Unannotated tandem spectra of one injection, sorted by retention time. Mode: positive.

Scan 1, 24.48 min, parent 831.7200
strong (>30%): 184.020
medium (5-30%): 185.007 813.714 186.000

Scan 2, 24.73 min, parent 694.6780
strong (>30%): 676.547 636.492 265.078 618.516 264.102 677.499
medium (5-30%): 309.226 311.275 266.121 658.460 423.329 659.540 395.210 164.977

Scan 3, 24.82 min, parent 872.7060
strong (>30%): 184.020
medium (5-30%): 814.686 855.791
weak (<5%): 854.731

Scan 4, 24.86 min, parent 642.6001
strong (>30%): 642.593 607.543 341.241
medium (5-30%): 625.517 624.650
weak (<5%): 255.223 369.435 279.299

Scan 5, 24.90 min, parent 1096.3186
strong (>30%): 1078.969 1079.899 1036.936 1038.502 815.645
medium (5-30%): 865.740 787.534 979.649 1044.971 1012.537 814.546 964.568 867.709 1054.781

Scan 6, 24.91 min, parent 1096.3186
strong (>30%): 1078.805 1037.619 813.695 1078.005 814.650 785.772 1075.870 1036.748 815.586
medium (5-30%): 786.616 952.211 1035.576 964.670 956.703

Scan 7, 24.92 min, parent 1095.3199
strong (>30%): 813.471 785.437 1077.677 814.447 1036.812 786.475 1035.722
medium (5-30%): 430.155 979.384 1059.400 1074.796 1076.833 402.183 1010.453

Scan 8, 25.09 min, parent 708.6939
strong (>30%): 650.578 632.593
medium (5-30%): 411.312 690.650 691.593 549.425 631.893 435.239 575.495 663.349 399.341 523.401

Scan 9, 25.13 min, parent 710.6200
strong (>30%): 437.366 577.508 411.355
medium (5-30%): 549.484 439.365 693.611 465.366

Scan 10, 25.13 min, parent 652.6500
strong (>30%): 634.648
medium (5-30%): 298.310 280.299 354.371 616.640 284.294 265.273
weak (<5%): 368.391 266.285

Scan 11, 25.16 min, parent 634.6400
strong (>30%): 265.271 264.268 266.284
medium (5-30%): 634.648 616.637 283.282 282.279 368.388 253.272 252.268 284.290

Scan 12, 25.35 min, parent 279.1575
strong (>30%): 149.023

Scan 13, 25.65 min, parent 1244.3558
strong (>30%): 1226.818 1227.725
medium (5-30%): 1187.598 1049.631 968.113 1112.826 780.595 883.478 1207.719 1228.355 898.841 1021.830 1155.742 396.208

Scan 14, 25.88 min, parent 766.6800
strong (>30%): 468.409 577.474 493.417 492.414 469.408 467.399 576.512 549.486
medium (5-30%): 491.406 749.627 521.446 466.397 520.453 551.465

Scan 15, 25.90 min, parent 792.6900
strong (>30%): 775.622 494.413 493.406 495.396 575.478 774.631 574.471 520.432 603.494 492.379 547.460 521.421 602.507 546.443

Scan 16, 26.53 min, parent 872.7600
strong (>30%): 855.728 574.502 575.499
medium (5-30%): 601.484 600.519 573.494 854.773 599.523 837.731

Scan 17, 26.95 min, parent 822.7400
strong (>30%): 549.415 523.420 551.432 522.426 548.418 577.459 550.427 576.455 524.424 525.426 805.673
medium (5-30%): 521.438 547.432 579.468

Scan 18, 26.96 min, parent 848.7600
strong (>30%): 831.633 550.451 575.448 574.470 549.464 576.446 551.407 577.429 548.433 602.474 603.459 830.651
medium (5-30%): 573.462 547.417

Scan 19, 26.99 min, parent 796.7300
strong (>30%): 523.427 522.447 551.462 496.404 550.469 525.421 524.436 497.418 579.502
medium (5-30%): 521.421 578.561 779.661 495.403 549.443

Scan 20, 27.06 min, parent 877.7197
strong (>30%): 597.473 621.461
medium (5-30%): 859.698 575.502 595.534 599.518 623.517 860.732
weak (<5%): 578.516 598.499

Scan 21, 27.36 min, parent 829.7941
strong (>30%): 570.546 523.471
medium (5-30%): 225.221 272.296 95.085
weak (<5%): 109.101

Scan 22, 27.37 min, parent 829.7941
strong (>30%): 570.498 523.502
medium (5-30%): 571.278 524.414
weak (<5%): 812.626

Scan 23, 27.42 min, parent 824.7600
strong (>30%): 551.522 550.512 524.506 525.489 579.523 578.544
medium (5-30%): 549.506 553.487 552.507 523.526 807.765 577.610

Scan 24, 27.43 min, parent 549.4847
strong (>30%): 549.482 237.216 265.264
medium (5-30%): 239.186 211.260 135.035 313.298 123.055 219.207 137.018 247.302 475.493 149.057 121.038

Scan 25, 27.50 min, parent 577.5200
strong (>30%): 265.227 239.181
medium (5-30%): 320.251 313.258 247.211 319.258 321.261 263.177 135.032 264.227 151.086 314.239 149.072 503.425

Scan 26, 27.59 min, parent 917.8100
strong (>30%): 647.435 613.391 635.441 900.815 661.484
medium (5-30%): 899.871 619.505 633.439 578.540 634.550 676.446 648.371 577.515 614.315

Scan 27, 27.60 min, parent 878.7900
strong (>30%): 579.520 604.528 577.513 578.514 580.528 575.500 623.501 605.528 597.480 599.498 601.514 603.527 95.085 581.528

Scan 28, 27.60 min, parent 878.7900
strong (>30%): 861.644 623.463 579.472 578.482 597.445 604.489 599.457 605.495 580.507 603.498 577.454 581.496
medium (5-30%): 602.500 601.478

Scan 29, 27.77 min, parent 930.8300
strong (>30%): 649.431 647.435 627.446 675.436
medium (5-30%): 599.408 913.702 625.470 601.455 605.469 651.458 608.519 912.668 607.493 653.520

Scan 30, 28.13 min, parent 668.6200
strong (>30%): 370.357 371.361 369.399
medium (5-30%): 651.609

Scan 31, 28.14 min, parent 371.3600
strong (>30%): 244.184 260.230 258.217 259.206 288.271 274.246 162.088 216.167 245.156 204.133 147.033 161.045 243.195 149.063

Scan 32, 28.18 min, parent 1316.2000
strong (>30%): 1298.064 1298.944
medium (5-30%): 1227.004 1225.752 575.550 1281.035 1063.167 1259.853

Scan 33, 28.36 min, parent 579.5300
strong (>30%): 579.528 239.209
medium (5-30%): 267.266 266.311 265.276 137.072 123.045 151.086 240.231
weak (<5%): 249.278 165.111 221.162 248.282 322.302

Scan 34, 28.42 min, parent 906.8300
strong (>30%): 607.462 605.467 606.458 604.488
medium (5-30%): 603.493 577.454 889.676 633.479 608.478 609.477 632.477
weak (<5%): 578.555 579.430 576.421

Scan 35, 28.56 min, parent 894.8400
strong (>30%): 593.478 592.498 607.473 594.490 595.477 606.491 621.474
medium (5-30%): 620.491 591.449 579.428 605.483 877.717 565.463 578.442

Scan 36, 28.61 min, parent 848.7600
strong (>30%): 575.411 549.424 551.424
medium (5-30%): 577.424 831.605 603.432

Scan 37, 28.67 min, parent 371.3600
strong (>30%): 244.161 258.178 260.202 274.224 288.263 245.142 216.103 162.072 190.094 259.193 204.113 230.145 234.178 243.189

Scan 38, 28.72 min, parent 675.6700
strong (>30%): 306.238 305.224 307.234
medium (5-30%): 369.376 370.399

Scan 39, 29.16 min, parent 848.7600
strong (>30%): 575.415 551.451 549.413 577.447
medium (5-30%): 831.604 603.425

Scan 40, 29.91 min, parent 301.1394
strong (>30%): 245.148 240.231 283.116 191.132 243.104
medium (5-30%): 217.187 241.194 272.257 205.154 216.133 189.173 284.238 265.099 173.865

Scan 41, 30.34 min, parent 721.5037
strong (>30%): 184.071 560.220 644.256 711.880 549.453 322.052 145.809 147.979 243.010 125.965 417.830

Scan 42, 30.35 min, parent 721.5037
strong (>30%): 597.557 636.513 605.612 663.010 704.564 702.547 397.168 351.114 703.550
medium (5-30%): 691.264 352.200 660.800 664.115 441.355

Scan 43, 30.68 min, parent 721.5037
strong (>30%): 703.603 597.523 636.553 661.436 662.986 639.226 353.171 637.215
medium (5-30%): 635.551 684.647 675.374 702.437 645.509 385.289

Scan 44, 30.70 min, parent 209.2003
strong (>30%): 148.944 190.936 139.072 167.023
medium (5-30%): 182.231 153.165 152.100

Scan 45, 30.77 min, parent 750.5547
strong (>30%): 663.484 750.561 626.599 692.611
medium (5-30%): 732.317 607.208 733.547 690.324 390.343 715.722 633.077 665.082 669.297 635.177

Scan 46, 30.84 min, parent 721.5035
strong (>30%): 639.237 661.832 636.349 397.234 685.269 703.562 442.298 686.526 663.417 677.028 597.427 658.583 595.477 576.835

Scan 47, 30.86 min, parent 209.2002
strong (>30%): 148.995 191.077 167.048 139.071
medium (5-30%): 152.092 150.043 163.181
weak (<5%): 100.102

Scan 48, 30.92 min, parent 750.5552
strong (>30%): 663.448 626.581
medium (5-30%): 692.648 607.412 665.083 690.675 498.020
weak (<5%): 732.508 733.657 390.230

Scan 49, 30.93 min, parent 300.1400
strong (>30%): 245.132 240.138 227.140 86.118 283.227 105.104
medium (5-30%): 184.903 241.201 202.914 162.084 193.130 241.901 236.207 118.941

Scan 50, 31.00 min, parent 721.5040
strong (>30%): 597.546 703.417 636.314 397.304 663.068 636.972 661.658 604.128 605.198
medium (5-30%): 579.183 704.205 585.827 606.442 467.320

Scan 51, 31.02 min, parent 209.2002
strong (>30%): 149.016 191.113 166.943 182.110 139.129
medium (5-30%): 153.116

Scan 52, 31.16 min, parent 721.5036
strong (>30%): 636.445 703.653 661.281 397.327 597.437 662.248 702.922 581.424 663.642 485.375
medium (5-30%): 578.514 712.712 535.768 603.945

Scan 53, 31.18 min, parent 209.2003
strong (>30%): 149.041 191.045 166.938 139.077 182.144
medium (5-30%): 100.128 153.162
weak (<5%): 124.132

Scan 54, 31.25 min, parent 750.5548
strong (>30%): 663.340
medium (5-30%): 665.253 626.560 692.395 607.410 733.557 707.663 732.607 647.300 665.970 593.196 284.283
weak (<5%): 477.277 715.371

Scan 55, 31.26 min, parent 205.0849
strong (>30%): 205.088 104.071 105.074 99.113 194.817 155.015
medium (5-30%): 102.126

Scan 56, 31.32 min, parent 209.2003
strong (>30%): 148.969 190.975 166.996
medium (5-30%): 139.144

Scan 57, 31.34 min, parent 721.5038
strong (>30%): 721.505
medium (5-30%): 703.734 636.424 597.631 663.473 702.887 605.332 595.743 639.304 397.326 603.215 633.496
weak (<5%): 353.260 604.026

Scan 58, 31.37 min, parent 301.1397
strong (>30%): 301.143
medium (5-30%): 245.083 197.168 240.191 283.186
weak (<5%): 241.949 219.029 259.023 136.879 241.164 189.180 123.073 184.856 214.940

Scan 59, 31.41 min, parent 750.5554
strong (>30%): 663.357 750.550
medium (5-30%): 626.674 692.697 732.938 607.385 665.327 690.747 634.462 715.647 635.246 669.328

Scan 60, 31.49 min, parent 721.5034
strong (>30%): 597.400 636.413 638.988 703.541 397.352 595.447 663.520 685.612 602.740
medium (5-30%): 617.307 352.279 442.448 637.201 704.683

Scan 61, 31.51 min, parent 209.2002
strong (>30%): 148.969 190.879 167.012 139.015
medium (5-30%): 182.179 149.900 152.999 166.201

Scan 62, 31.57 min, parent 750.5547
strong (>30%): 663.439
medium (5-30%): 626.576 692.456 664.939 732.825 607.490 742.952 667.838 633.209 691.198 731.918
weak (<5%): 693.313 714.543 733.646

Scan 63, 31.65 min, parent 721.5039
strong (>30%): 661.549 663.421 703.964 597.536 636.707 639.138 443.185 604.958 702.792
medium (5-30%): 641.706 617.255 463.380 397.383 595.272

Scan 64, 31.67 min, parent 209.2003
strong (>30%): 148.981 191.046 166.817 182.120 139.072
medium (5-30%): 100.137
weak (<5%): 153.129

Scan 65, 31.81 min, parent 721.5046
strong (>30%): 664.188 661.569 597.579 636.333 397.290 685.595 663.208 660.546 702.690 469.318 576.999
medium (5-30%): 640.285 581.961 595.390

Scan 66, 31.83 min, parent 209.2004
strong (>30%): 148.929 191.067 182.170 139.058
medium (5-30%): 100.108 152.060 153.109
weak (<5%): 192.122

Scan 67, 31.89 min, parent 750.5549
strong (>30%): 663.374 750.560
medium (5-30%): 626.595 692.598 732.412 733.268 714.486 607.324 690.513 390.345

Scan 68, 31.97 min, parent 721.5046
strong (>30%): 703.160 636.056 597.437 397.175 704.286 663.814 685.943
medium (5-30%): 580.380 507.218 637.006 595.025 664.650 501.368 440.816

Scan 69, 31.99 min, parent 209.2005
strong (>30%): 148.983 191.079 166.875 182.169 139.084
medium (5-30%): 190.124 150.826
weak (<5%): 150.108

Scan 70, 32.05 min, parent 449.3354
strong (>30%): 449.331 431.411 391.187 364.949 389.093
medium (5-30%): 309.085 393.041 329.180 440.944 392.189 390.253 413.131 333.072 246.792

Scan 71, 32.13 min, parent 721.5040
strong (>30%): 663.523 636.220 703.668 397.383 661.385 597.566 639.078 704.808 603.862 313.127 702.953
medium (5-30%): 662.289 595.436 645.850

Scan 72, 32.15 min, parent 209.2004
strong (>30%): 148.928 167.047 191.035 182.219 139.140
medium (5-30%): 100.133 190.184 153.142 149.847
weak (<5%): 109.001

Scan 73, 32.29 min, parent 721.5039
strong (>30%): 721.494
medium (5-30%): 636.381 397.339 663.177 661.288 639.080
weak (<5%): 561.726 601.614 442.506 605.044 694.551 559.402 604.210 703.584

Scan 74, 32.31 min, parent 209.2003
strong (>30%): 148.921 190.944 166.972 139.027 182.139
medium (5-30%): 153.110 100.113

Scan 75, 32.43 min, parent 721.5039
strong (>30%): 721.511
medium (5-30%): 636.080 597.695 662.110 397.262 663.271 639.194 703.065 581.208 604.989 195.180
weak (<5%): 603.458 676.475 703.742

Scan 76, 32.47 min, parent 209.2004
strong (>30%): 148.953 190.966 167.001 182.086 139.061
medium (5-30%): 100.127 166.126 153.163

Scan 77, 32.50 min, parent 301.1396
strong (>30%): 245.070 283.230 241.277
medium (5-30%): 273.248 253.162 264.949 237.103 242.118 181.074 223.238 194.130 159.035

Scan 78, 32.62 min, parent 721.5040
strong (>30%): 703.620 636.057 597.339 711.927 661.103 702.475 397.182
medium (5-30%): 605.246 663.140 636.913 487.310 639.167 662.149 603.198

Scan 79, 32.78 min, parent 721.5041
strong (>30%): 703.353 397.169 704.369 637.149 636.366 661.853 702.215 597.610
medium (5-30%): 663.424 580.446 595.270 660.783 625.790 605.407

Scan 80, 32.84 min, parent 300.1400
strong (>30%): 282.319 283.132 256.951 254.175 245.161
medium (5-30%): 96.983

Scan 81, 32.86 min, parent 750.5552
strong (>30%): 663.357
medium (5-30%): 732.551 692.410 607.360 693.041 665.225 626.803 691.750 690.913 733.490
weak (<5%): 614.868

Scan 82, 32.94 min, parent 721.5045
strong (>30%): 661.522 397.227 636.099 703.542 663.473 639.185 597.502 595.330 702.799 673.583 443.281 662.610 351.281
medium (5-30%): 636.957

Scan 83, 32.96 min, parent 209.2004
strong (>30%): 148.925 190.954 139.091 167.039 182.125
medium (5-30%): 100.136 153.174

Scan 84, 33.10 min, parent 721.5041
strong (>30%): 721.496
medium (5-30%): 703.880 636.395 397.236 703.084 597.559 663.575 661.114 659.545 662.343
weak (<5%): 605.036 639.036 442.737 579.213

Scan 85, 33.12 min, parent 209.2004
strong (>30%): 148.927 190.954 166.998 139.018
medium (5-30%): 182.113 153.119
weak (<5%): 152.119

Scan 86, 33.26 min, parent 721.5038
strong (>30%): 663.372 661.300 703.608 636.484 597.440 637.322 397.297
medium (5-30%): 441.870 638.933 605.826 702.944 434.522 594.637 578.428

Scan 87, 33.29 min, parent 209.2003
strong (>30%): 148.916 190.962 167.071 182.161
medium (5-30%): 139.109 100.100 153.198
weak (<5%): 152.065

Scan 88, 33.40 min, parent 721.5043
strong (>30%): 605.325 663.161 639.265 703.560 661.567 636.633 397.354 704.477 469.327 640.184 595.407 497.129 597.596 686.390

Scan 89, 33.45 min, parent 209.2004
strong (>30%): 148.934 191.067 166.941 182.174 139.043
medium (5-30%): 100.092 153.131
weak (<5%): 136.045

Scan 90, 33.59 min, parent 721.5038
strong (>30%): 661.476 636.121 703.703 397.308 662.945 636.744 605.270 639.628 594.464 663.710 581.246 685.882 702.772 597.602

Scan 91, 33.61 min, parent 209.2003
strong (>30%): 148.904 190.942 166.857
medium (5-30%): 139.049 182.080 100.013
weak (<5%): 153.162 152.075

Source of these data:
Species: Homo sapiens
MS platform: LTQ Velos ETD
Study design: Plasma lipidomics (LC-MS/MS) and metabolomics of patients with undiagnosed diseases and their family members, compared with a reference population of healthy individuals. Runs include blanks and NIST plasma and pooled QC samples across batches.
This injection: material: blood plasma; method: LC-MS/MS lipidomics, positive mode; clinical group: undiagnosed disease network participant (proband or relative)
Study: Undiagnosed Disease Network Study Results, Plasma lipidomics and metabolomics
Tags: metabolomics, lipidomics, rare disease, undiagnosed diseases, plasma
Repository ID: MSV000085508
